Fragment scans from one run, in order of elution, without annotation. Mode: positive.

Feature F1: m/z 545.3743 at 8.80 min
545.375 100
337.112 14
543.434 12
233.082 5
543.375 5
494.010 5

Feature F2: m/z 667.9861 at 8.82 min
664.479 100
233.177 89
175.134 60
666.462 59
665.487 54
505.348 52
337.109 50
117.093 46
621.414 40
407.206 39

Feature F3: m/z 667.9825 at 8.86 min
563.386 100
665.474 99
233.179 74
664.489 74
505.338 73
666.478 68
186.123 64
157.103 62
665.436 58

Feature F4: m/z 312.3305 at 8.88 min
149.061 100
312.330 40
105.035 30
116.972 10
135.084 5

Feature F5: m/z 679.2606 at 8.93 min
365.141 100
337.110 48
366.143 25
338.111 10
367.151 5
175.136 4

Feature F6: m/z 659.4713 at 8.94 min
659.481 100
655.942 25
657.496 22
656.443 17
115.076 16
445.286 11
656.949 10
175.135 6
173.120 5
337.101 5

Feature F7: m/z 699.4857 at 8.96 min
699.485 100
117.094 4
175.135 2
311.298 2
337.108 2
389.260 1
447.303 1
563.380 1
459.336 1
157.099 1
215.150 1
679.474 1
697.443 1
696.426 1
261.114 1

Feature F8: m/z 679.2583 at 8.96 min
365.141 100
337.109 47
366.147 17
338.111 10
117.094 6

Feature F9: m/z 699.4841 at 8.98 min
699.484 100
117.093 2
337.111 2
175.136 1
563.390 1
389.258 1
447.298 1
505.336 1
679.461 1
696.455 1
697.463 1
233.175 1
621.421 1
115.078 1
459.328 1
448.305 1

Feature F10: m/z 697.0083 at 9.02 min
175.135 100
389.254 92
505.341 91
695.458 89
117.091 86
563.381 86
447.300 81
693.466 80
331.212 69
622.452 58
694.438 51
679.456 45

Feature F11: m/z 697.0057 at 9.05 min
384.331 100
401.357 56
665.608 48
117.092 14
337.111 12
505.350 10
355.304 10
694.460 9
385.333 9
402.361 8
157.105 8
175.133 8
621.423 8
695.398 8
157.124 7
81.034 7
389.249 7
679.468 7

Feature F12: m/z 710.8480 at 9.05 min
365.142 100
366.147 30
117.093 16
137.111 16
175.134 15
115.080 13
337.110 13
447.298 11
367.147 10
708.477 10
108.089 10
563.378 9
708.970 9
233.175 8
389.256 8
707.488 8
157.126 7
99.084 7
679.476 6
621.433 6
679.445 6
157.104 6

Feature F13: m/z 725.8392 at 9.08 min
725.840 100
723.609 71
409.269 7
117.094 7
723.393 6
496.342 5
723.525 5
723.440 4
593.336 4
87.045 4

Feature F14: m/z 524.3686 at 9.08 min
524.365 100
522.602 21

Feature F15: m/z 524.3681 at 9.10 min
524.367 100
522.603 21
522.317 5

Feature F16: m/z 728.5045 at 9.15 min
728.505 100
725.838 34
725.504 31
726.173 20
726.507 10
726.849 4
724.974 3
389.253 1
175.134 1

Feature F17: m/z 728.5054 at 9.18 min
728.506 100
725.840 22
725.504 17
726.176 16
726.504 7
117.093 3
726.837 2
724.979 2
505.341 1
186.127 1
157.103 1
679.470 1

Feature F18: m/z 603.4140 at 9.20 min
603.414 100
365.138 4
601.476 3
157.124 2

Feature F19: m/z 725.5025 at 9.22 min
725.505 100
723.407 17
505.341 13
563.386 10
233.174 9
117.093 9
447.300 8
621.432 7
337.109 7
389.250 7
679.474 7
186.126 6
175.130 6
331.211 6
99.081 6
409.269 5
157.107 5
467.311 5
680.472 5
496.333 5
115.078 5
371.247 5

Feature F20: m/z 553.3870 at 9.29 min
553.385 100
550.639 12
551.637 10
551.353 3

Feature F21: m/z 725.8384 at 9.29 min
725.839 100
723.400 25
337.106 8
505.343 7
389.251 6
233.178 6
667.339 5
447.300 5
438.295 5
115.077 4
99.082 4
175.134 4
679.479 4
563.375 4
621.436 3
503.314 3
611.279 3
117.090 3
244.170 3
409.276 3
668.345 3

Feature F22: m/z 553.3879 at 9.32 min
553.388 100
550.639 21
551.641 6

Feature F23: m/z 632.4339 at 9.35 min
632.436 100
632.330 2
632.821 2

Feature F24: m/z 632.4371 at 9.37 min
632.436 100
611.412 2
157.121 1

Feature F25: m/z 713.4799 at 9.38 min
713.485 100
175.135 18
108.088 17
679.468 16
447.297 15
563.379 14
389.254 14
157.121 13
117.092 12
409.274 11
313.201 11
621.427 11
115.078 10
632.439 10
137.108 10
337.109 10
505.344 9
233.175 9
186.124 9
438.294 9
711.434 8
380.245 8

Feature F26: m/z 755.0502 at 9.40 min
389.253 100
186.125 79
447.298 73
505.339 71
175.135 62
233.179 59
621.429 52
331.217 43
737.517 36
563.369 27
115.075 25
679.462 25
448.308 24
506.344 23
117.093 22
561.364 21
337.109 20

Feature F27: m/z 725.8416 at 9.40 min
725.836 100
723.409 5
380.245 5
117.094 5
563.386 5
438.286 4
409.275 4
389.258 4
337.104 4
496.332 4
679.476 4
409.771 4
505.338 3
115.077 3
137.109 3
723.507 3
233.185 3
322.707 3

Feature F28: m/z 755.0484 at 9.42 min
505.338 100
447.297 82
389.256 80
117.092 59
563.388 56
233.177 56
157.102 49
175.134 48
561.368 48
737.513 43
680.466 37
621.433 35
157.124 32
564.387 32
186.125 28
244.168 28
115.079 25
99.079 24
545.375 20
445.282 20

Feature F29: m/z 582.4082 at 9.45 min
582.408 100
579.362 10
558.022 5
132.137 3

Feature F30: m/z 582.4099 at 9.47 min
582.407 100
579.359 4
558.021 3
580.359 2

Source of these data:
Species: Homo sapiens
Mass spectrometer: maXis
Preparation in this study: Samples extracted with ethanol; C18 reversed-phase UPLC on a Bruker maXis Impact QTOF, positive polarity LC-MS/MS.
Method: C18 RP-UPLC maXis Impact positive mode
Clinical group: healthy late preterm infant
Material: skin swab
